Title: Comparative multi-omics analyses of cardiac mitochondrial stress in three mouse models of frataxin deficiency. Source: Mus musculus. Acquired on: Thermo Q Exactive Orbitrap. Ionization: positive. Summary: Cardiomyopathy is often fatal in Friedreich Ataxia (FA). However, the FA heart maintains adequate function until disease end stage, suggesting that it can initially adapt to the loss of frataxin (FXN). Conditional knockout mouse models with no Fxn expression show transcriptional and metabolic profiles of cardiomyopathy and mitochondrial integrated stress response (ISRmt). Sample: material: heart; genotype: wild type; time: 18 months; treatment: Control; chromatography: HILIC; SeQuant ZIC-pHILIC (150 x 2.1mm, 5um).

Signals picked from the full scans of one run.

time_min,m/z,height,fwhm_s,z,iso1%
12.62,239.139,2.4e5,193,-,-
12.62,208.027,1.9e5,7,-,-
12.62,487.116,1.1e5,11,1,19
12.62,447.032,1.1e5,9,-,-
12.62,248.078,3.9e4,17,-,-
12.62,178.072,3.3e4,31,-,-
12.62,425.036,3.2e4,14,-,-
12.64,666.930,8.2e4,6,-,-
12.64,221.077,7.8e4,10,-,-
12.64,221.149,7.0e4,14,-,-
12.64,213.016,5.8e4,11,-,-
12.64,231.026,5.3e4,10,-,-
12.64,488.003,5.1e4,15,-,-
12.64,401.061,3.8e4,9,-,-
12.64,263.028,3.7e4,41,-,-
12.64,230.066,3.6e4,9,-,-
12.64,213.988,3.3e4,11,-,-
12.64,212.032,2.9e4,10,-,-
12.66,433.887,3.8e5,16,-,-
12.66,112.050,2.6e5,15,-,-
12.66,567.970,5.4e4,11,-,-
12.66,745.912,5.4e4,11,-,-
12.66,573.820,4.8e4,15,-,-
12.66,253.008,3.8e4,11,-,-
12.66,653.786,3.5e4,9,-,-
12.66,228.123,3.3e4,80,-,-
12.66,308.109,2.8e4,11,-,-
12.68,104.107,3.8e5,6,-,-
12.68,202.107,3.7e5,10,1,12
12.68,336.894,3.4e5,19,-,-
12.68,258.110,3.2e5,5,-,-
12.68,173.021,3.1e5,14,-,-
12.68,134.045,3.0e5,10,-,-
12.68,171.076,2.0e5,5,-,-
12.68,400.900,1.9e5,11,-,-
12.68,268.104,1.8e5,6,-,-
12.68,353.920,1.1e5,19,-,-
12.68,688.066,1.1e5,17,-,-
12.68,414.884,1.1e5,38,-,-
12.68,346.041,1.0e5,14,-,-
12.68,220.118,1.0e5,6,-,-
12.68,146.118,8.8e4,5,-,-
12.68,270.064,6.3e4,16,-,-
12.68,664.116,6.2e4,5,-,-
12.68,392.914,5.6e4,11,-,-
12.68,179.064,4.5e4,389,-,-
12.68,248.053,4.5e4,12,-,-
12.68,507.918,4.4e4,10,-,-
12.68,233.059,4.1e4,15,-,-
12.68,710.048,3.9e4,26,-,-
12.68,341.003,3.9e4,10,-,-
12.68,311.964,3.7e4,11,-,-
12.68,300.983,3.7e4,47,-,-
12.68,531.864,3.6e4,24,-,-
12.68,399.904,3.6e4,14,-,-
12.68,218.943,3.5e4,35,-,-
12.68,203.007,3.4e4,25,-,-
12.68,514.837,3.2e4,16,-,-
12.68,195.003,3.1e4,35,-,-
12.68,119.035,2.9e4,22,-,-
12.68,154.072,2.9e4,14,-,-
12.70,140.011,5.0e5,12,-,-
12.70,144.982,4.8e5,48,1,7
12.70,98.984,3.5e5,12,-,-
12.70,116.011,3.3e5,12,-,-
12.70,196.961,1.6e5,14,-,-
12.70,584.089,6.0e4,10,-,-
12.70,357.933,6.0e4,42,-,-
12.70,123.044,5.0e4,10,-,-
12.70,120.966,4.1e4,28,-,-
12.70,294.938,4.0e4,14,-,-
12.70,409.941,3.7e4,12,-,-
12.70,308.072,3.2e4,26,-,-
12.70,256.928,3.0e4,20,-,-
12.72,146.027,2.2e5,12,-,-
12.72,180.087,2.2e5,11,-,-
12.72,221.110,6.8e4,10,-,-
12.74,480.936,1.1e5,14,-,-
12.74,145.050,1.0e5,12,-,-
12.74,359.013,4.1e4,11,-,-
12.74,402.056,2.9e4,17,-,-
12.76,382.959,8.3e4,16,-,-
12.76,543.049,6.2e4,19,-,-
12.76,600.894,3.8e4,14,-,-
12.76,136.057,3.7e4,26,-,-
12.76,265.008,3.6e4,10,-,-
12.76,366.999,3.4e4,10,-,-
12.78,262.139,2.6e5,11,1,12
12.78,260.053,2.6e5,12,1,8
12.78,225.016,2.0e5,18,-,-
12.78,224.032,9.3e4,11,-,-
12.78,502.918,4.9e4,24,-,-
12.78,285.034,4.2e4,11,-,-
12.80,438.842,3.3e5,33,1,6
12.80,207.005,3.0e5,11,-,-
12.80,263.052,2.5e5,11,-,-
12.80,242.042,1.0e5,11,-,-
12.80,305.001,6.7e4,21,-,-
12.80,298.993,6.2e4,19,-,-
12.80,521.067,6.1e4,20,-,-
12.80,497.963,5.4e4,21,-,-
12.80,399.986,4.9e4,16,-,-
12.80,404.941,4.5e4,15,-,-
12.80,320.019,4.2e4,10,-,-
12.80,540.833,3.6e4,30,-,-
12.80,284.053,3.5e4,15,-,-
12.80,165.076,3.2e4,8,-,-
12.80,81.033,2.9e4,9,-,-
12.80,269.116,2.8e4,9,-,-
12.82,206.066,1.5e5,11,-,-
12.82,290.145,1.0e5,11,-,-
12.86,229.058,3.9e4,19,-,-
12.86,157.097,3.1e4,317,-,-
12.86,414.897,2.9e4,33,-,-
12.88,366.081,4.5e4,14,-,-
12.88,387.127,3.1e4,19,-,-
12.91,133.074,3.6e5,5,-,-
12.91,145.097,5.6e4,24,-,-
12.91,128.018,5.1e4,5,-,-
12.93,301.152,4.7e5,15,1,11
12.93,125.071,3.9e5,381,-,-
12.93,243.074,3.6e5,19,1,5
12.93,276.108,2.2e5,13,1,11
12.93,103.087,1.6e5,297,-,-
12.93,151.625,9.1e4,14,2,23
12.93,127.039,6.2e4,27,-,-
12.93,112.039,3.8e4,337,-,-
12.95,266.042,4.3e4,10,-,-
12.97,631.149,1.2e5,13,1,23
12.97,402.977,5.8e4,16,-,-
12.97,265.056,4.9e4,26,-,-
12.99,716.180,1.6e5,15,1,28
12.99,219.005,6.4e4,13,-,-
12.99,313.029,5.3e4,12,-,-
13.01,273.037,8.8e4,12,-,-
13.01,358.593,8.1e4,15,-,-
13.01,289.114,4.1e4,17,-,-
13.01,292.102,3.6e4,13,-,-
13.01,303.047,3.1e4,12,-,-
13.03,416.873,1.2e5,42,-,-
13.03,460.824,7.2e4,32,-,-
13.03,237.016,3.4e4,10,-,-
13.03,168.077,3.1e4,65,-,-
13.06,305.080,4.5e4,18,-,-
13.08,484.605,7.8e4,13,2,46
13.10,166.050,1.3e5,54,-,-
13.10,358.876,1.2e5,27,-,-
13.10,240.925,1.2e5,24,-,-
13.10,380.112,5.5e4,14,-,-
13.10,427.095,5.2e4,12,-,-
13.10,338.901,4.2e4,24,-,-
13.10,76.076,3.0e4,211,-,-
13.10,673.162,3.0e4,12,-,-
13.14,394.091,7.3e4,12,-,-
13.16,142.948,2.5e5,28,-,-
13.16,380.858,7.7e4,19,-,-
13.16,438.855,5.1e4,22,-,-
13.16,158.922,3.9e4,20,-,-
13.16,360.883,3.3e4,22,-,-
13.18,262.907,1.1e5,22,-,-
13.18,183.975,7.7e4,25,-,-
13.18,164.930,4.0e4,17,-,-
13.20,148.080,2.1e5,5,-,-
13.20,148.004,1.1e5,5,-,-
13.20,330.072,9.7e4,29,-,-
13.20,332.074,5.2e4,14,-,-
13.20,143.048,4.8e4,11,-,-
13.20,169.986,4.6e4,8,-,-
13.20,109.076,3.8e4,64,-,-
13.20,370.052,3.5e4,37,-,-
13.20,436.866,2.9e4,20,-,-
13.23,688.137,7.5e4,13,1,25
13.23,100.039,3.6e4,336,-,-
13.23,478.835,3.4e4,15,-,-
13.23,460.837,3.2e4,15,-,-
13.25,255.097,4.3e5,28,-,-
13.25,159.076,9.5e4,14,-,-
13.25,241.154,7.2e4,214,-,-
13.25,188.115,7.0e4,14,-,-
13.25,198.027,6.5e4,9,-,-
13.25,360.140,4.9e4,19,-,-
13.25,142.050,3.4e4,16,-,-
13.25,261.121,3.1e4,13,-,-
13.27,234.077,3.3e5,23,1,7
13.27,375.223,6.7e4,11,-,-
13.27,257.149,5.1e4,94,-,-
13.27,240.142,3.7e4,85,-,-
13.29,408.107,6.2e4,11,-,-
13.29,178.993,4.5e4,10,-,-
13.29,346.124,3.0e4,12,-,-
13.31,506.006,3.6e4,6,-,-
13.33,386.047,3.5e5,10,1,10
13.33,191.110,3.3e4,28,-,-
13.35,152.056,4.5e5,12,1,6
13.35,185.128,1.6e5,5,-,-
13.35,132.071,1.1e5,19,-,-
13.35,256.101,5.4e4,28,-,-
13.35,209.128,5.0e4,17,-,-
13.35,402.977,3.7e4,11,-,-
13.35,305.001,3.2e4,12,-,-
